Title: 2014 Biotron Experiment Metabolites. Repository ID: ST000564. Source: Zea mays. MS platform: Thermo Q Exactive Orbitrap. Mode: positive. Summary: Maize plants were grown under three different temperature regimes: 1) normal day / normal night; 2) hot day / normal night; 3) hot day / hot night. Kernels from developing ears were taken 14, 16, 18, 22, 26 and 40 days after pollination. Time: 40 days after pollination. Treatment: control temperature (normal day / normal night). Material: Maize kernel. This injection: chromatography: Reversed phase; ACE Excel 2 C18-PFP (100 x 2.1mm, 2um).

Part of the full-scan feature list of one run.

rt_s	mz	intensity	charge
730	90.5073	1.2e5	-
730	83.0409	6.9e4	-
730	409.1619	7.3e4	-
731	172.1700	1.6e5	-
731	83.0415	7.5e4	-
732	123.5508	7.8e4	-
732	102.0067	1.4e5	-
732	102.0562	7.0e4	-
732	89.5073	5.1e5	-
733	277.1801	3.0e5	-
733	262.1442	1.3e5	-
733	110.5225	5.2e5	-
733	335.2196	1.3e5	1
733	132.0355	8.7e4	-
734	295.2269	2.3e5	1
734	83.5177	7.7e4	-
734	90.5075	1.1e5	-
735	269.2114	1.6e5	-
735	83.0411	7.8e4	-
735	339.2701	9.5e4	-
736	110.5225	5.1e5	-
736	209.1540	1.0e5	-
737	276.1935	1.8e5	1
737	102.0070	1.5e5	-
737	333.1672	1.4e5	1
737	216.0967	1.4e5	2
737	254.2119	1.1e5	1
737	90.5073	1.1e5	-
738	311.1854	6.4e5	1
738	82.0228	1.8e5	-
738	176.1397	1.1e5	-
738	89.5074	4.8e5	-
739	90.5074	1.0e5	-
739	110.5225	4.4e5	-
739	83.0529	7.3e4	-
740	337.2356	1.6e5	1
740	110.5224	5.2e5	-
740	89.5073	4.7e5	-
740	102.0078	1.4e5	-
742	285.2040	1.0e5	-
742	244.2637	1.2e5	1
742	102.0614	1.5e5	-
742	90.5075	1.2e5	-
743	89.5073	4.2e5	-
743	316.2847	6.4e5	1
743	110.5224	4.9e5	-
744	353.2687	9.8e4	1
744	102.0069	1.4e5	-
745	206.0967	1.6e5	1
746	81.5185	2.1e5	-
746	337.2738	1.6e5	1
746	619.2868	9.9e4	1
746	597.3040	1.1e5	1
746	318.1289	7.2e4	2
747	110.5225	4.6e5	-
747	94.5471	1.4e5	-
747	89.5073	4.0e5	-
747	70.0132	1.3e5	-
748	171.1381	1.7e5	-
749	90.5074	1.0e5	-
750	437.1940	2.9e5	1
750	189.6070	2.3e5	2
750	415.2119	7.8e4	1
750	111.1174	2.8e5	1
750	82.0228	1.6e5	-
750	102.0076	1.2e5	-
750	170.1544	9.3e4	-
750	217.1802	7.2e4	-
751	199.1695	1.6e5	1
751	110.5224	4.4e5	-
751	269.2112	1.6e5	1
752	223.0968	3.8e5	1
752	288.2901	1.7e5	1
752	149.0235	1.0e5	-
753	177.0548	4.3e5	1
753	163.1330	1.2e5	-
754	110.5224	4.3e5	-
754	297.2425	1.3e5	1
754	359.2408	5.9e5	1
754	314.2690	9.0e4	-
754	336.2507	2.4e5	1
754	83.0413	1.1e5	-
754	103.0759	1.0e5	-
755	94.5463	1.6e5	-
755	191.1434	9.9e4	-
755	83.0529	7.2e4	-
755	110.5224	4.2e5	-
755	353.2686	9.7e4	-
755	83.0809	8.9e4	-
756	244.2639	1.7e5	1
757	89.5073	3.9e5	-
757	83.0812	9.2e4	-
757	90.5074	1.0e5	-
757	329.2319	7.8e4	1
758	288.2533	3.5e5	1
758	102.0076	1.1e5	-
758	310.2352	1.3e5	1
758	132.0355	7.2e4	-
759	110.5224	4.2e5	-
759	158.9646	1.2e5	-
